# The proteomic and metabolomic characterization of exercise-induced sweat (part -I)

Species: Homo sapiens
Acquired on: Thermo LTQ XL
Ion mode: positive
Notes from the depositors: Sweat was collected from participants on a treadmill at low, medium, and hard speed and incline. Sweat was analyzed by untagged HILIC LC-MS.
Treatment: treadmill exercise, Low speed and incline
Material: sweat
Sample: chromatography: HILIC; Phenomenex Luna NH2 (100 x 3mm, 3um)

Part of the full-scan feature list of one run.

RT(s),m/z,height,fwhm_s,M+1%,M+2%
727,70.065,1.5e5,2,-,-
730,122.084,2.0e5,2,-,-
730,186.879,2.4e5,1,-,-
731,124.100,1.9e5,1,-,-
732,186.862,2.4e5,3,-,-
733,122.084,1.4e5,1,-,-
734,87.092,1.4e5,2,-,-
734,73.076,1.8e5,2,-,-
735,166.086,1.6e5,4,-,-
737,195.122,1.6e5,5,-,-
738,139.119,2.0e5,3,-,-
742,195.123,2.1e5,2,-,-
743,87.091,2.0e5,3,-,-
743,186.871,2.5e5,2,-,-
745,139.118,1.6e5,1,-,-
746,70.065,2.0e5,3,-,-
747,105.042,2.4e5,9,-,-
748,86.096,1.6e5,2,-,-
749,70.065,1.6e5,2,-,-
749,186.866,2.2e5,3,-,-
750,195.122,2.4e5,9,-,-
751,75.100,1.6e5,3,-,-
752,76.039,1.6e5,3,-,-
753,86.096,1.6e5,2,-,-
755,105.042,1.8e5,5,-,-
755,186.865,2.1e5,1,-,-
756,70.065,2.2e5,1,-,-
757,73.076,1.5e5,2,-,-
757,186.871,2.1e5,3,-,-
758,195.122,2.3e5,4,-,-
758,74.060,3.0e5,38,-,-
758,70.065,1.6e5,1,-,-
759,186.866,2.1e5,2,-,-
760,75.100,1.8e5,1,-,-
760,102.127,1.7e5,2,-,-
761,139.119,1.3e5,1,-,-
763,186.849,1.7e5,1,-,-
763,87.092,1.3e5,5,-,-
764,70.065,1.4e5,1,-,-
767,70.065,1.8e5,8,-,-
769,86.096,1.8e5,1,-,-
771,75.100,1.8e5,2,-,-
771,87.091,1.7e5,5,-,-
775,87.092,1.6e5,4,-,-
776,75.100,1.6e5,5,-,-
777,102.128,1.3e5,2,-,-
779,124.087,1.5e5,1,-,-
780,86.096,1.5e5,1,-,-
781,87.091,2.1e5,2,-,-
781,186.853,1.4e5,1,-,-
784,87.091,1.5e5,1,-,-
785,75.100,2.4e5,15,-,-
785,186.869,2.2e5,2,-,-
785,90.091,1.3e5,4,-,-
785,70.065,1.6e5,2,-,-
786,139.118,1.9e5,2,-,-
787,186.854,1.7e5,2,-,-
789,86.096,1.7e5,4,-,-
792,124.087,2.1e5,2,-,-
793,102.127,1.3e5,2,-,-
793,90.091,1.4e5,3,-,-
795,70.065,1.3e5,2,-,-
796,86.097,1.3e5,1,-,-
797,124.087,1.8e5,4,-,-
797,90.091,1.3e5,2,-,-
800,79.989,1.4e5,5,-,-
800,186.894,1.7e5,2,-,-
802,70.065,1.3e5,5,-,-
802,186.874,2.1e5,2,-,-
803,124.087,1.8e5,5,-,-
803,86.096,1.6e5,4,-,-
804,87.091,1.5e5,7,-,-
807,86.096,1.7e5,4,-,-
809,186.878,1.7e5,3,-,-
810,75.100,2.1e5,20,-,-
810,79.989,1.8e5,6,-,-
810,70.065,1.3e5,9,-,-
814,186.893,1.3e5,2,-,-
815,195.122,2.0e5,20,-,-
815,124.086,2.2e5,14,-,-
816,87.091,1.4e5,4,-,-
817,72.080,1.3e5,2,-,-
817,186.867,1.6e5,3,-,-
817,79.989,1.5e5,7,-,-
818,83.060,1.5e5,1,-,-
818,186.881,1.7e5,1,-,-
818,87.091,1.4e5,1,-,-
820,75.100,2.2e5,7,-,-
820,83.060,1.3e5,2,-,-
821,87.091,1.7e5,4,-,-
821,186.875,1.6e5,3,-,-
825,186.880,1.5e5,4,-,-
825,116.070,1.6e5,9,-,-
829,195.122,1.6e5,6,-,-
830,186.895,1.4e5,1,-,-
833,86.096,1.8e5,3,-,-
833,70.065,1.3e5,2,-,-
834,195.122,1.8e5,4,-,-
838,75.100,1.3e5,4,-,-
838,186.871,1.6e5,1,-,-
839,195.123,1.6e5,9,-,-
841,86.096,1.6e5,3,-,-
843,86.096,1.3e5,2,-,-
843,186.882,1.6e5,2,-,-
848,186.875,1.4e5,2,-,-
851,186.870,1.7e5,1,-,-
855,195.122,1.3e5,5,-,-
857,75.100,1.3e5,2,-,-
858,186.864,1.9e5,2,-,-
861,70.065,1.3e5,2,-,-
862,74.060,1.7e5,5,-,-
865,74.060,1.4e5,2,-,-
866,86.096,1.5e5,22,-,-
866,105.042,1.3e5,2,-,-
871,186.881,1.3e5,2,-,-
871,124.087,2.1e5,9,-,-
872,74.060,2.0e5,8,-,-
872,90.055,2.3e5,39,-,-
875,83.061,1.3e5,2,-,-
879,195.123,1.4e5,7,-,-
884,86.096,1.6e5,6,-,-
888,186.882,1.5e5,3,-,-
888,86.096,1.4e5,2,-,-
893,195.124,1.6e5,2,-,-
897,105.042,1.3e5,4,-,-
898,186.855,1.3e5,1,-,-
898,116.070,1.5e5,13,-,-
898,86.096,1.7e5,20,-,-
898,83.060,1.4e5,4,-,-
899,74.060,1.5e5,21,-,-
903,105.042,1.8e5,5,-,-
903,186.879,1.5e5,3,-,-
903,195.123,1.3e5,8,-,-
904,116.070,1.5e5,9,-,-
907,186.872,1.4e5,2,-,-
911,83.060,1.7e5,6,-,-
913,116.070,1.6e5,4,-,-
915,124.087,1.7e5,29,-,-
917,105.042,1.5e5,9,-,-
917,186.874,1.6e5,3,-,-
917,74.060,1.3e5,10,-,-
919,195.123,1.3e5,4,-,-
919,105.042,1.7e5,13,-,-
920,186.873,1.6e5,2,-,-
934,74.060,1.5e5,4,-,-
936,83.060,1.4e5,1,-,-
943,116.070,1.7e5,33,-,-
944,74.060,1.4e5,8,-,-
946,83.060,1.5e5,3,-,-
951,186.875,1.4e5,2,-,-
959,116.070,1.6e5,11,-,-
961,83.060,1.5e5,2,-,-
965,186.884,1.4e5,1,-,-
966,116.070,1.4e5,2,-,-
966,124.087,1.7e5,20,-,-
968,186.881,1.4e5,2,-,-
971,74.060,1.4e5,15,-,-
971,118.086,3.5e5,41,-,-
973,116.070,1.3e5,6,-,-
974,186.865,1.5e5,2,-,-
975,186.871,1.7e5,1,-,-
976,186.879,1.3e5,2,-,-
977,116.070,1.8e5,3,-,-
978,186.883,1.3e5,2,-,-
980,186.875,1.3e5,1,-,-
985,186.882,1.6e5,2,-,-
986,116.070,1.4e5,7,-,-
987,124.087,1.7e5,18,-,-
988,86.096,1.3e5,5,-,-
991,116.070,1.4e5,4,-,-
995,124.086,1.3e5,21,-,-
998,186.875,1.6e5,2,-,-
1000,86.096,1.3e5,11,-,-
1002,74.060,1.3e5,10,-,-
1007,86.096,1.3e5,4,-,-
1009,116.070,1.3e5,3,-,-
1011,116.070,1.6e5,4,-,-
1013,74.060,1.3e5,1,-,-
1014,86.096,1.4e5,4,-,-
1015,124.087,1.5e5,1,-,-
1017,86.096,1.6e5,8,-,-
1019,116.070,1.4e5,7,-,-
1023,124.086,1.5e5,10,-,-
1027,186.877,1.4e5,2,-,-
1031,87.091,1.3e5,1,-,-
1032,116.070,1.4e5,10,-,-
1037,116.070,1.6e5,8,-,-
1037,186.894,1.3e5,1,-,-
1041,186.866,1.5e5,1,-,-
1041,124.086,1.5e5,15,-,-
1042,186.877,1.5e5,2,-,-
1045,90.055,1.6e5,19,-,-
1047,186.878,1.4e5,2,-,-
1047,74.060,1.5e5,3,-,-
1048,124.087,1.3e5,7,-,-
1048,86.096,1.4e5,4,-,-
1052,87.092,1.4e5,4,-,-
1055,186.874,1.6e5,2,-,-
1056,124.086,1.6e5,9,-,-
1059,74.060,1.3e5,12,-,-
1060,186.869,1.7e5,3,-,-
1064,87.091,1.3e5,9,-,-
1068,116.070,1.6e5,27,-,-
1076,86.096,1.4e5,5,-,-
1077,116.070,1.6e5,13,-,-
1078,90.055,1.4e5,16,-,-
1094,124.087,1.5e5,26,-,-
1094,90.055,1.4e5,3,-,-
1096,186.882,1.4e5,2,-,-
1099,124.086,1.3e5,1,-,-
1100,116.070,1.5e5,13,-,-
1101,90.055,1.4e5,18,-,-
1101,87.091,1.4e5,3,-,-
1102,186.880,1.4e5,1,-,-
1105,86.096,1.6e5,3,-,-
1105,116.070,1.4e5,2,-,-
1106,124.086,1.4e5,2,-,-
1108,124.086,1.7e5,11,-,-
1109,87.091,1.5e5,4,-,-
1111,186.869,1.4e5,2,-,-
1118,90.055,1.5e5,5,-,-
1119,186.888,1.5e5,2,-,-
1123,116.070,1.5e5,25,-,-
1124,90.055,1.4e5,2,-,-
1124,186.869,1.5e5,1,-,-
1126,74.060,1.3e5,13,-,-
1126,87.091,1.3e5,2,-,-
1129,186.865,1.5e5,2,-,-
1131,124.086,1.7e5,10,-,-
1137,87.091,1.3e5,4,-,-
1139,186.881,1.4e5,1,-,-
1141,186.864,1.8e5,2,-,-
1142,90.055,1.3e5,9,-,-
1144,87.091,1.3e5,6,-,-
1150,87.091,1.3e5,3,-,-
1152,409.152,1.3e5,1,-,-
1155,87.091,1.3e5,2,-,-
1157,90.055,1.4e5,13,-,-
1158,186.870,1.4e5,1,-,-
1159,116.070,2.0e5,5,-,-
1159,87.091,1.3e5,2,-,-
1160,124.087,1.4e5,22,-,-
1164,90.055,1.3e5,5,-,-
1168,87.091,1.3e5,5,-,-
1178,74.060,1.5e5,19,-,-
1179,186.884,1.4e5,2,-,-
1180,90.055,1.3e5,3,-,-
1182,116.070,1.7e5,29,-,-
1190,90.055,1.4e5,4,-,-
1193,116.070,1.6e5,3,-,-
1193,124.087,1.3e5,10,-,-
1197,90.055,1.3e5,7,-,-
1201,124.087,1.5e5,4,-,-
1205,74.060,1.5e5,26,-,-
1210,116.070,1.7e5,25,-,-
1210,87.091,1.3e5,12,-,-
1214,124.087,1.5e5,22,-,-
1218,90.055,1.5e5,11,-,-
1219,87.091,1.6e5,2,-,-
1221,186.871,1.7e5,2,-,-
1223,116.070,1.3e5,3,-,-
1224,186.881,1.3e5,1,-,-
1228,116.070,1.7e5,48,-,-
1230,186.877,1.3e5,1,-,-
1233,186.869,1.5e5,2,-,-
1237,186.882,1.3e5,1,-,-
1239,186.859,1.3e5,2,-,-
1239,124.087,1.7e5,11,-,-
1254,186.875,1.4e5,1,-,-
1256,124.087,1.3e5,13,-,-
1258,124.086,1.5e5,13,-,-
1263,74.060,1.3e5,6,-,-
1264,186.880,1.5e5,1,-,-
1266,186.883,1.4e5,2,-,-
1268,186.876,1.7e5,1,-,-
1272,186.881,1.4e5,1,-,-
1277,87.092,1.6e5,4,-,-
1280,86.096,1.4e5,7,-,-
1283,124.087,1.3e5,2,-,-
